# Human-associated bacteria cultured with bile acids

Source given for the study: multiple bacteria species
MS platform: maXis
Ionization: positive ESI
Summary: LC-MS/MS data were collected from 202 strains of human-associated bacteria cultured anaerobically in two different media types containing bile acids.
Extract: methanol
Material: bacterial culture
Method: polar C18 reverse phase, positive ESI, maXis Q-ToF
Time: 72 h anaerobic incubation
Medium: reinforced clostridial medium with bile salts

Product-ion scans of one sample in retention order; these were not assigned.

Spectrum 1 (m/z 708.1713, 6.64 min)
708.170[100] 602.714[10] 523.001[10] 447.901[11] 354.275[10]
322.981[11] 275.069[12] 201.975[10] 200.952[16] 184.892[10]

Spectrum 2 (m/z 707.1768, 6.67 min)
686.428[89] 526.953[65] 505.270[100] 491.957[67] 468.750[74]
435.185[67] 368.892[75] 257.228[74] 226.955[76] 200.952[93]

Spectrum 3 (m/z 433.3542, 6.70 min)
431.322[17] 431.235[8] 430.329[19] 252.872[17] 226.952[26]
184.891[21] 158.964[52] 128.957[8] 111.082[8] 90.977[100]

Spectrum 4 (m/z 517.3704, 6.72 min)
517.370[100] 349.113[5] 301.931[5] 255.114[5] 242.850[4]
174.958[8] 130.971[4] 129.959[6] 128.953[12] 83.059[26]

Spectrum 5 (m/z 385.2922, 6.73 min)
385.293[100] 383.271[12] 315.190[5] 252.884[8] 237.222[7]
225.117[7] 184.889[10] 135.103[5] 133.105[7] 80.949[5]

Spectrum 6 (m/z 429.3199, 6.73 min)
429.320[100] 371.269[10] 338.336[14] 314.119[9] 247.202[11]
226.951[47] 187.969[11] 182.904[12] 158.965[100] 90.977[76]

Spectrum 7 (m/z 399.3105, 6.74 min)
399.312[100] 332.228[9] 332.208[8] 331.129[7] 200.176[15]
193.085[11] 178.910[9] 128.954[33] 104.995[10] 81.070[11]

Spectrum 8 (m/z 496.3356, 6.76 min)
458.812[10] 331.229[13] 307.087[10] 226.950[47] 218.924[12]
207.177[11] 158.965[100] 91.980[10] 90.976[65] 83.061[31]

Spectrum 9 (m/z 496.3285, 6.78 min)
496.329[100] 494.234[20] 493.251[11] 493.106[12] 226.952[92]
163.074[13] 158.964[74] 158.155[11] 122.100[12] 90.978[59]

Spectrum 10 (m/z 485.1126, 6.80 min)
485.117[100] 437.267[38] 310.832[11] 282.003[14] 207.103[13]
166.093[11] 90.976[16] 86.098[13] 86.060[15] 80.950[20]

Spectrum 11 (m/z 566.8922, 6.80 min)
521.240[11] 370.190[10] 294.944[16] 293.117[10] 226.951[100]
184.888[11] 158.965[46] 156.986[14] 128.950[9] 90.977[14]

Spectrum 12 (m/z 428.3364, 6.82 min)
371.232[9] 320.299[9] 226.954[51] 185.888[13] 161.132[8]
159.969[10] 158.964[77] 111.120[8] 109.030[10] 90.977[100]

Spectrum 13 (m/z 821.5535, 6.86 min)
821.554[100] 481.327[12] 425.131[14] 310.930[19] 284.911[12]
272.007[12] 226.967[13] 216.919[11] 184.076[18] 90.973[12]

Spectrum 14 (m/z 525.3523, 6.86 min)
525.348[100] 523.600[14] 522.612[21] 342.773[16] 320.876[15]
283.262[46] 270.975[10] 252.875[52] 184.888[32] 128.951[10]

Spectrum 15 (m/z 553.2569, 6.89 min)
553.257[100] 551.633[31] 551.358[7] 550.628[28] 419.183[13]
391.190[6] 244.115[6] 158.963[9] 90.975[8] 83.058[7]

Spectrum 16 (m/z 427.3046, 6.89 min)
427.301[89] 297.107[8] 294.278[8] 226.950[42] 179.068[12]
171.059[9] 170.127[8] 158.964[100] 95.087[11] 90.977[64]

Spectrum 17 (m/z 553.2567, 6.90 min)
553.257[100] 551.627[6] 551.369[3] 550.630[10] 437.265[3]
420.180[4] 419.182[6] 241.005[2] 174.954[2] 157.063[3]

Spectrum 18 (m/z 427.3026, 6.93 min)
427.301[100] 425.285[12] 329.175[6] 308.230[8] 244.839[8]
226.949[19] 184.885[8] 158.964[55] 139.146[6] 90.977[96]

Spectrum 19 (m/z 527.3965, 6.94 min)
527.392[100] 525.356[15] 457.339[4] 357.216[3] 332.197[4]
325.206[3] 320.862[7] 283.275[4] 226.954[12] 184.891[15]

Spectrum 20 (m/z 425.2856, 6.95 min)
425.283[100] 381.289[21] 378.246[17] 377.250[31] 315.120[37]
295.157[23] 287.204[20] 184.891[17] 156.120[30] 82.945[21]

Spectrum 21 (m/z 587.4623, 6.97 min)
554.373[5] 540.372[4] 527.400[6] 471.292[6] 250.178[5]
246.066[5] 216.923[4] 200.950[8] 184.888[9] 83.061[100]

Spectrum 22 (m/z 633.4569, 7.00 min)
633.453[76] 430.944[6] 291.907[7] 227.962[9] 226.953[100]
200.954[7] 184.887[6] 158.963[23] 136.064[7] 90.977[29]

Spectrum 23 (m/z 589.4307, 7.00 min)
589.431[100] 587.552[30] 252.876[21] 226.948[7] 184.885[7]
182.892[7] 158.964[8] 90.975[12] 84.063[11] 83.060[57]

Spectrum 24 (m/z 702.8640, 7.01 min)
362.930[22] 362.849[5] 336.924[6] 227.228[5] 226.951[100]
200.950[16] 158.966[43] 140.068[4] 90.979[10] 83.060[4]

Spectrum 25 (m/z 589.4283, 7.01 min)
589.429[100] 587.545[21] 586.328[9] 320.865[10] 294.165[8]
252.874[30] 250.881[9] 200.956[9] 184.892[13] 135.035[7]

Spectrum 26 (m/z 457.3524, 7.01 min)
457.353[100] 455.280[9] 455.226[3] 318.995[3] 228.219[2]
226.953[4] 184.978[4] 184.893[16] 164.937[3] 90.986[6]

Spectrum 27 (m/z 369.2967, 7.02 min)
369.294[100] 331.247[9] 299.117[11] 274.123[8] 184.889[28]
163.032[9] 109.099[10] 91.062[12] 89.077[8] 86.098[15]

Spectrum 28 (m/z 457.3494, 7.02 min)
457.348[100] 455.337[10] 436.220[6] 372.959[4] 252.876[9]
250.885[5] 196.018[4] 184.889[27] 182.891[8] 82.946[4]
